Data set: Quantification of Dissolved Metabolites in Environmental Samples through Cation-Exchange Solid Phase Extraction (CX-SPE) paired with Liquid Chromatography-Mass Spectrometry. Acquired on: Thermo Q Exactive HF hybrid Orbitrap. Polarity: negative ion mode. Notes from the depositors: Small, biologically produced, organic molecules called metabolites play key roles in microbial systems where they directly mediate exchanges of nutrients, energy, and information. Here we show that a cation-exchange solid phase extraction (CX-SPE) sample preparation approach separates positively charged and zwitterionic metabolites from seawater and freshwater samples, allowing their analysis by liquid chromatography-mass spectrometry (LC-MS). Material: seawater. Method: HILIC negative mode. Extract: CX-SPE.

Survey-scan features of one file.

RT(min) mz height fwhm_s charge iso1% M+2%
0.40 160.062 1.3e5 11 - - -
0.40 228.089 1.2e5 22 - - -
0.40 104.024 1.2e5 5 - - -
0.40 191.094 1.2e5 25 - - -
0.40 115.029 1.1e5 4 - - -
0.40 155.035 1.1e5 4 - - -
0.40 113.035 1.1e5 28 - - -
0.40 169.052 1.1e5 7 - - -
0.40 92.032 1.0e5 13 - - -
0.40 117.045 1.0e5 5 - - -
0.40 142.040 9.1e4 21 - - -
0.40 108.039 8.4e4 4 - - -
0.40 147.056 8.1e4 10 - - -
0.40 229.084 7.9e4 12 - - -
0.40 241.085 7.5e4 16 - - -
0.40 227.105 7.1e4 20 - - -
0.40 189.089 7.0e4 21 - - -
0.40 146.055 6.6e4 24 - - -
0.40 182.047 6.3e4 19 - - -
0.40 255.100 5.8e4 15 - - -
0.40 172.051 5.5e4 28 - - -
0.40 193.073 4.5e4 18 - - -
0.40 134.054 4.4e4 21 - - -
0.40 117.055 4.0e4 80 - - -
0.40 178.073 3.7e4 20 - - -
0.41 95.975 1.0e5 67 - - -
0.41 103.039 5.0e4 36 - - -
0.41 240.101 4.0e4 7 - - -
0.41 158.016 3.6e4 15 - - -
0.43 61.001 2.5e5 10 - - -
0.43 100.039 2.0e5 86 - - -
0.44 178.062 5.8e4 24 - - -
0.44 158.035 3.7e4 24 - - -
0.46 326.188 4.7e4 12 - - -
0.48 167.053 1.1e5 13 - - -
0.48 172.142 3.6e4 12 - - -
0.49 179.057 5.0e4 27 - - -
0.49 124.001 4.1e4 30 - - -
0.51 99.008 3.5e4 26 - - -
0.52 115.039 7.9e4 69 - - -
0.54 125.899 3.6e4 10 - - -
0.55 229.063 7.9e4 44 - - -
0.55 239.113 5.2e4 82 - - -
0.59 129.091 9.9e4 72 - - -
0.59 207.050 4.3e4 17 - - -
0.60 61.017 1.1e5 6 - - -
0.60 166.957 5.9e4 76 - - -
0.62 61.018 7.0e4 6 - - -
0.63 61.001 1.8e5 4 - - -
0.63 328.156 4.9e4 66 - - -
0.63 164.065 3.9e4 20 - - -
0.65 180.103 3.7e4 7 - - -
0.65 379.138 3.6e4 15 - - -
0.66 168.058 1.2e5 85 - - -
0.66 227.248 5.4e4 6 - - -
0.68 167.053 1.3e5 7 - - -
0.68 61.027 4.9e4 15 - - -
0.73 137.035 1.2e5 24 - - -
0.73 61.027 7.1e4 27 - - -
0.73 94.004 6.4e4 5 - - -
0.73 82.960 6.2e4 18 - - -
0.73 68.024 4.6e4 13 - - -
0.73 109.941 4.2e4 15 - - -
0.73 257.240 4.0e4 45 - - -
0.73 61.010 3.9e4 9 - - -
0.74 196.064 1.0e5 67 - - -
0.74 144.975 6.6e4 17 - - -
0.76 61.998 7.5e4 33 - - -
0.76 158.035 5.9e4 15 - - -
0.76 211.063 4.9e4 5 - - -
0.76 164.065 4.4e4 14 - - -
0.76 93.018 3.6e4 19 - - -
0.77 176.046 4.5e4 10 - - -
0.79 154.087 1.3e5 68 - - -
0.79 227.239 5.8e4 6 - - -
0.79 147.019 5.1e4 52 - - -
0.79 108.045 4.0e4 28 - - -
0.79 269.104 4.0e4 38 - - -
0.81 173.046 1.5e5 25 - - -
0.81 156.056 1.3e5 9 - - -
0.81 167.053 1.3e5 17 - - -
0.81 115.029 1.3e5 8 - - -
0.81 203.094 1.2e5 9 - - -
0.81 158.072 1.2e5 9 - - -
0.81 230.105 1.1e5 8 - - -
0.81 174.067 1.1e5 10 - - -
0.81 199.073 1.1e5 25 - - -
0.81 155.036 1.0e5 14 - - -
0.81 229.084 1.0e5 5 - - -
0.81 95.060 9.4e4 33 - - -
0.81 215.105 7.3e4 9 - - -
0.81 181.052 5.7e4 7 - - -
0.81 170.046 5.7e4 15 - - -
0.81 226.074 5.7e4 15 - - -
0.81 269.116 5.6e4 5 - - -
0.81 240.089 4.7e4 33 - - -
0.81 215.068 4.3e4 22 - - -
0.81 93.028 4.1e4 19 - - -
0.81 107.060 3.9e4 18 - - -
0.81 149.071 3.7e4 12 - - -
